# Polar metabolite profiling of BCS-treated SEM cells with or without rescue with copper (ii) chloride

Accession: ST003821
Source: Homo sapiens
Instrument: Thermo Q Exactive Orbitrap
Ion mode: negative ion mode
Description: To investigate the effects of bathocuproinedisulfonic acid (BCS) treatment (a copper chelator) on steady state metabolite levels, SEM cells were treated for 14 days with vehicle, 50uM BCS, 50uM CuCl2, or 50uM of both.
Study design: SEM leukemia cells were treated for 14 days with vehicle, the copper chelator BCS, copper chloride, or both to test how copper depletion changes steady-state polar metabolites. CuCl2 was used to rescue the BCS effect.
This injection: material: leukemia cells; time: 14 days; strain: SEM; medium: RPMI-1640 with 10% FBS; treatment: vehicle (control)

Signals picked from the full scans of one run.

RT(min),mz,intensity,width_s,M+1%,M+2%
6.12,166.054,9.0e5,55,-,-
6.12,147.030,5.0e5,12,-,-
6.12,257.866,3.0e5,3,-,-
6.15,381.989,4.1e5,14,-,-
6.15,288.917,1.6e5,3,-,-
6.17,416.947,1.2e6,41,-,-
6.17,139.005,3.2e5,50,-,-
6.17,185.112,2.6e5,9,-,-
6.17,261.010,2.2e5,5,-,-
6.17,606.054,1.9e5,22,-,-
6.20,255.233,1.7e6,133,-,-
6.20,264.160,2.2e5,15,-,-
6.22,395.172,1.8e6,18,21,-
6.22,458.906,1.6e6,3,-,-
6.22,273.999,8.1e5,29,-,-
6.22,394.881,6.6e5,7,-,-
6.22,394.868,4.6e5,6,-,-
6.22,396.038,3.6e5,16,-,-
6.22,417.949,1.9e5,13,-,-
6.22,153.993,6.7e5,6,-,-
6.22,795.941,3.5e5,6,-,-
6.25,84.332,5.5e5,10,-,-
6.25,135.971,2.9e5,9,-,-
6.25,88.107,2.9e5,7,-,-
6.25,343.968,2.3e5,7,-,-
6.25,137.036,2.1e5,19,-,-
6.25,214.009,2.0e5,9,-,-
6.26,472.943,2.2e5,27,-,-
6.27,121.029,1.3e6,34,-,-
6.27,129.092,6.5e5,126,-,-
6.27,814.923,5.3e5,26,-,-
6.27,154.003,3.6e5,38,-,-
6.27,307.004,3.5e5,9,-,-
6.27,626.955,3.1e5,25,-,-
6.27,220.179,2.8e5,11,-,-
6.27,294.179,2.4e5,12,-,-
6.27,297.048,2.1e5,11,-,-
6.27,229.977,1.9e5,9,-,-
6.27,246.019,1.9e5,8,-,-
6.29,145.014,5.8e5,25,-,-
6.29,106.996,4.6e5,10,-,-
6.29,165.019,2.8e5,15,-,-
6.29,399.961,2.5e5,18,-,-
6.29,156.996,2.0e5,10,-,-
6.29,259.046,1.4e5,3,-,-
6.31,395.064,2.7e5,9,-,-
6.31,395.755,1.2e5,7,-,-
6.32,185.112,2.0e5,7,-,-
6.32,137.024,1.6e5,6,-,-
6.34,94.981,1.9e6,18,-,-
6.34,199.170,6.3e5,123,-,-
6.34,182.989,3.3e5,6,-,-
6.34,122.025,2.9e5,55,-,-
6.34,834.905,2.9e5,22,-,-
6.34,350.004,2.4e5,24,-,-
6.34,329.052,2.1e5,9,-,-
6.34,80.780,1.3e5,6,-,-
6.34,495.894,1.1e5,9,-,-
6.37,88.107,1.5e5,13,-,-
6.37,169.098,1.2e5,6,-,-
6.39,394.764,4.5e5,10,-,-
6.39,157.087,2.8e5,55,-,-
6.39,112.985,1.7e5,18,-,-
6.39,192.030,1.3e5,21,-,-
6.41,281.248,1.8e5,32,-,-
6.42,213.041,2.7e5,13,-,-
6.42,212.003,2.0e5,7,-,-
6.42,243.051,1.6e5,6,-,-
6.42,203.995,1.5e5,6,-,-
6.42,330.980,1.5e5,9,-,-
6.42,161.036,1.3e5,6,-,-
6.42,366.971,1.0e5,9,-,-
6.44,203.083,6.8e5,21,-,-
6.44,172.958,2.2e5,36,-,-
6.44,180.989,2.1e5,27,-,-
6.44,417.950,1.6e5,20,-,-
6.44,226.018,1.1e5,6,-,-
6.46,395.165,4.5e5,12,-,-
6.47,154.058,1.3e6,19,-,-
6.47,148.044,5.6e5,16,-,-
6.47,306.967,3.9e5,6,-,-
6.47,106.996,3.2e5,30,-,-
6.47,105.019,2.4e5,9,-,-
6.47,163.077,1.6e5,19,-,-
6.47,432.922,1.5e5,22,-,-
6.47,223.029,1.4e5,9,-,-
6.47,119.035,1.4e5,9,-,-
6.47,168.008,1.3e5,9,-,-
6.47,236.106,1.3e5,9,-,-
6.47,103.040,1.2e5,9,-,-
6.49,395.049,2.5e5,10,-,-
6.49,101.061,4.7e5,58,-,-
6.49,84.444,2.3e5,6,-,-
6.49,88.004,1.6e5,6,-,-
6.49,444.973,1.5e5,10,-,-
6.49,169.051,1.3e5,7,-,-
6.49,395.761,1.2e5,14,-,-
6.52,154.981,2.5e5,26,-,-
6.52,108.003,2.5e5,22,-,-
6.52,154.994,1.8e5,18,-,-
6.52,231.051,1.2e5,13,-,-
6.52,459.905,1.2e5,31,-,-
6.54,151.981,4.3e5,16,-,-
6.54,98.025,1.4e5,13,-,-
6.54,322.981,1.3e5,27,-,-
6.54,201.041,1.2e5,7,-,-
6.54,80.891,1.1e5,6,-,-
6.54,205.160,1.1e5,6,-,-
6.56,84.333,8.5e5,41,-,-
6.56,762.973,3.2e5,15,-,-
6.56,275.028,3.1e5,7,-,-
6.56,509.014,2.6e5,40,-,-
6.56,170.020,1.8e5,10,-,-
6.56,185.082,1.4e5,12,-,-
6.56,576.918,1.4e5,16,-,-
6.56,125.002,1.2e5,6,-,-
6.59,273.006,5.2e5,7,-,-
6.59,105.019,2.0e5,10,-,-
6.59,338.015,1.9e5,37,-,-
6.59,201.982,1.8e5,10,-,-
6.59,229.035,1.6e5,4,-,-
6.59,137.036,1.6e5,12,-,-
6.59,277.944,1.5e5,21,-,-
6.59,150.002,1.4e5,12,-,-
6.59,138.023,1.3e5,6,-,-
6.59,494.970,1.1e5,26,-,-
6.59,353.017,1.1e5,6,-,-
6.61,121.029,1.2e6,12,-,-
6.61,143.108,1.2e6,47,-,-
6.61,126.986,8.9e5,35,-,-
6.61,171.139,7.1e5,117,-,-
6.61,111.009,6.1e5,13,-,-
6.61,233.155,2.8e5,4,-,-
6.61,223.028,1.9e5,3,-,-
6.61,145.051,1.4e5,6,-,-
6.64,277.145,1.8e5,34,-,-
6.64,338.972,1.4e5,8,-,-
6.66,369.003,3.9e5,42,-,-
6.66,394.750,3.3e5,7,-,-
6.66,802.933,2.9e5,30,-,-
6.66,84.444,2.6e5,13,-,-
6.66,244.985,1.8e5,12,-,-
6.66,219.016,1.5e5,7,-,-
6.66,362.805,1.4e5,7,-,-
6.66,131.035,1.0e5,7,-,-
6.69,161.036,2.1e5,28,-,-
6.69,95.014,1.9e5,21,-,-
6.69,292.965,1.3e5,27,-,-
6.69,274.888,1.3e5,7,-,-
6.71,425.989,1.1e6,30,21,-
6.71,248.973,3.9e5,22,-,-
6.71,460.900,3.3e5,53,-,-
6.71,99.008,1.8e5,6,-,-
6.71,197.996,1.8e5,6,-,-
6.71,250.145,1.8e5,6,-,-
6.71,119.035,1.5e5,16,-,-
6.71,518.947,1.3e5,7,-,-
6.71,278.020,1.2e5,7,-,-
6.73,539.010,4.6e5,12,-,-
6.73,284.268,1.4e5,49,-,-
6.73,562.991,1.0e5,24,-,-
6.74,780.953,8.8e5,41,-,-
6.74,362.810,2.1e5,22,-,-
6.74,247.026,1.6e5,16,-,-
6.74,156.996,1.5e5,16,-,-
6.74,139.989,1.4e5,7,-,-
6.74,223.029,1.4e5,15,-,-
6.74,796.925,1.4e5,13,-,-
6.74,127.040,1.2e5,7,-,-
6.74,367.990,1.1e5,27,-,-
6.76,154.996,3.4e5,19,-,-
6.76,196.040,2.8e5,46,-,-
6.76,80.891,2.6e5,13,-,-
6.76,762.971,2.2e5,16,-,-
6.76,153.989,2.1e5,13,-,-
6.76,699.022,2.1e5,28,-,-
6.76,274.894,2.0e5,24,-,-
6.76,262.013,2.0e5,6,-,-
6.76,153.946,1.6e5,28,-,-
6.76,400.949,1.6e5,21,-,-
6.76,205.160,1.5e5,9,-,-
6.76,337.021,1.4e5,6,-,-
6.76,356.999,1.1e5,8,-,-
6.76,232.974,1.0e5,5,-,-
6.79,744.989,2.9e5,39,-,-
6.79,144.111,1.3e5,10,-,-
6.81,593.978,5.4e5,40,-,-
6.81,394.987,4.5e5,16,-,-
6.81,781.956,3.3e5,34,-,-
6.81,169.087,1.5e5,16,-,-
6.81,185.155,1.4e5,12,-,-
6.81,198.041,1.3e5,7,-,-
6.81,125.024,1.2e5,13,-,-
6.84,147.030,5.0e5,38,-,-
6.84,462.919,2.5e5,24,-,-
6.84,440.970,2.4e5,13,-,-
6.84,715.015,1.8e5,12,-,-
6.84,146.025,1.6e5,22,-,-
6.84,241.218,1.5e5,4,-,-
6.84,154.963,1.4e5,10,-,-
